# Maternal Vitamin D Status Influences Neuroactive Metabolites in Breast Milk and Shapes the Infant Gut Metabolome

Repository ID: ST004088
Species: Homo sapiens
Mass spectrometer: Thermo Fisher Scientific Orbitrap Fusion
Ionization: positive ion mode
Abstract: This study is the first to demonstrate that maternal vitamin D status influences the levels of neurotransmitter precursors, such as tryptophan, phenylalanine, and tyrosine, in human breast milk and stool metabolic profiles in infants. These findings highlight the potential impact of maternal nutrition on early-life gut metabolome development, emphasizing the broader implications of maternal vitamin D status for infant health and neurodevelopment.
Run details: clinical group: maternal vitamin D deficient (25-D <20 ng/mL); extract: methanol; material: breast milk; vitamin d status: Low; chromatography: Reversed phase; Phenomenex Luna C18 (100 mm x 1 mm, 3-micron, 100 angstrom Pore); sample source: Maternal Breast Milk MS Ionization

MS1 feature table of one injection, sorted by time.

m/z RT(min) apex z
371.365 9.55 1.6e4 -
196.126 9.56 2.8e4 -
241.184 9.56 1.2e4 -
371.263 9.59 1.8e4 -
181.072 9.61 5.7e4 -
217.105 9.61 2.9e4 -
371.229 9.62 1.3e4 -
126.103 9.64 3.1e4 -
369.319 9.64 1.2e4 -
158.096 9.66 2.3e4 -
371.367 9.70 2.0e4 -
371.402 9.73 1.3e4 -
159.065 9.74 1.3e4 -
371.362 9.76 1.9e4 -
371.300 9.79 7.6e4 -
246.170 9.79 1.7e4 -
371.292 9.81 2.7e4 -
384.115 9.83 5.7e4 1
371.268 9.87 1.2e4 -
298.097 9.89 8.9e4 1
371.228 9.91 1.2e4 -
371.301 9.93 7.8e4 -
371.292 9.96 1.9e4 -
185.128 9.96 3.1e4 -
294.183 10.00 2.5e4 2
372.304 10.02 1.9e4 -
142.123 10.04 1.1e4 -
316.212 10.05 3.5e4 1
371.365 10.08 2.1e4 -
371.399 10.09 1.1e4 -
371.349 10.10 1.4e4 -
197.067 10.11 3.3e4 -
371.344 10.12 1.4e4 -
371.300 10.13 6.9e4 1
371.265 10.15 1.5e4 -
171.102 10.17 1.7e4 -
524.296 10.18 3.4e4 -
524.045 10.18 2.5e4 2
371.284 10.18 1.2e4 -
195.113 10.18 1.5e4 -
